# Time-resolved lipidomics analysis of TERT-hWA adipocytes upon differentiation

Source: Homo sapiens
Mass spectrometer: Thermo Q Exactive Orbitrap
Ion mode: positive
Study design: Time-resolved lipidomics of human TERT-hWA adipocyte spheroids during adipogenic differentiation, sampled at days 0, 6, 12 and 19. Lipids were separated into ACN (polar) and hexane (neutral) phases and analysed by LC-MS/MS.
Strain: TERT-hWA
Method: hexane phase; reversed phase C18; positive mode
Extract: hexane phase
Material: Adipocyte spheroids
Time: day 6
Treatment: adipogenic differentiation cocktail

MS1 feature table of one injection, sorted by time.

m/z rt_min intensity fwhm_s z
300.1809 3.45 1.7e4 34 -
492.3329 3.49 1.9e5 11 1
429.2633 3.49 1.1e5 13 1
378.3217 3.49 1.0e5 13 -
446.3483 3.49 8.2e4 13 -
414.8681 3.49 4.4e4 317 -
428.1991 3.49 3.2e4 99 -
360.8506 3.49 2.3e4 61 -
338.2179 3.49 2.0e4 21 -
318.2428 3.49 1.8e4 24 -
576.8450 3.49 1.8e4 16 -
457.2777 3.49 1.8e4 45 -
432.8381 3.53 2.1e4 32 -
264.8527 3.53 2.0e4 40 -
371.3163 3.53 1.9e4 56 -
337.2352 3.58 2.6e5 11 -
456.2303 3.58 1.1e5 88 1
416.3739 3.58 3.0e4 99 -
420.8119 3.58 3.0e4 128 -
372.3109 3.58 2.7e4 16 -
375.0668 3.58 2.5e4 110 -
311.9294 3.58 2.4e4 53 -
291.8716 3.58 2.3e4 24 -
272.1495 3.58 1.9e4 24 -
363.9442 3.58 1.8e4 16 -
375.1958 3.62 1.4e5 8 -
333.3001 3.62 1.3e5 69 1
380.2798 3.62 9.1e4 21 -
335.2217 3.62 6.2e4 37 -
368.2799 3.62 6.2e4 13 -
396.3113 3.62 5.1e4 13 -
654.3327 3.62 4.2e4 61 -
539.3199 3.62 3.6e4 11 -
541.4512 3.62 3.1e4 72 -
389.2688 3.62 2.7e4 16 -
388.2543 3.62 2.6e4 32 -
357.2039 3.62 2.5e4 16 -
484.8011 3.62 2.2e4 37 -
418.8098 3.62 2.1e4 88 -
391.3419 3.62 2.0e4 16 -
513.8896 3.62 1.9e4 26 -
290.2329 3.62 1.8e4 29 -
456.3688 3.67 9.2e4 13 -
411.1725 3.67 4.8e4 45 -
498.8278 3.67 3.5e4 96 -
287.2372 3.67 3.4e4 10 -
344.3162 3.67 3.3e4 168 -
369.8882 3.67 2.7e4 72 -
251.1644 3.67 2.7e4 66 -
682.8074 3.67 2.0e4 13 -
324.2748 3.67 1.9e4 69 -
556.7861 3.67 1.8e4 16 -
303.2720 3.71 3.3e4 10 -
362.3267 3.71 2.8e4 13 -
422.3270 3.71 2.8e4 32 -
317.1153 3.71 2.6e4 77 -
390.7991 3.71 2.1e4 48 -
335.2559 3.71 2.0e4 40 -
476.3171 3.75 1.2e5 10 -
436.8710 3.75 3.8e4 61 -
397.2379 3.75 3.5e4 10 -
556.1747 3.75 2.4e4 10 -
370.1291 3.75 2.2e4 115 -
427.8469 3.75 2.2e4 29 -
683.3676 3.75 2.2e4 64 -
423.3878 3.75 2.1e4 16 -
365.8158 3.75 2.1e4 48 -
364.8505 3.75 2.0e4 72 -
528.7717 3.75 1.6e4 13 -
458.3481 3.80 3.6e4 16 -
374.3269 3.80 3.5e4 13 -
437.8756 3.80 3.4e4 26 -
323.1901 3.80 2.5e4 142 -
309.2038 3.80 2.1e4 34 -
261.2216 3.84 3.4e4 158 -
409.2340 3.89 2.3e5 16 -
304.8946 3.89 1.5e5 225 -
412.3428 3.89 1.3e5 13 -
422.3847 3.89 1.2e5 45 -
395.3564 3.89 1.2e5 85 -
262.2533 3.89 8.7e4 19 -
294.8660 3.89 8.6e4 222 -
658.5110 3.89 8.0e4 136 -
682.3640 3.89 7.7e4 75 -
440.8698 3.89 7.6e4 365 -
672.5264 3.89 7.2e4 19 -
535.4013 3.89 7.2e4 83 -
356.9098 3.89 6.7e4 381 -
359.2543 3.89 6.7e4 478 -
430.8411 3.89 6.3e4 225 -
482.8562 3.89 5.4e4 126 -
275.2372 3.89 5.0e4 54 -
311.2948 3.89 4.9e4 147 -
379.3613 3.89 4.7e4 91 -
261.1100 3.89 4.3e4 72 -
352.2329 3.89 4.3e4 51 -
280.8905 3.89 4.0e4 171 -
320.2071 3.89 4.0e4 64 -
270.2794 3.93 2.1e5 13 -
474.3426 3.93 1.9e5 11 -
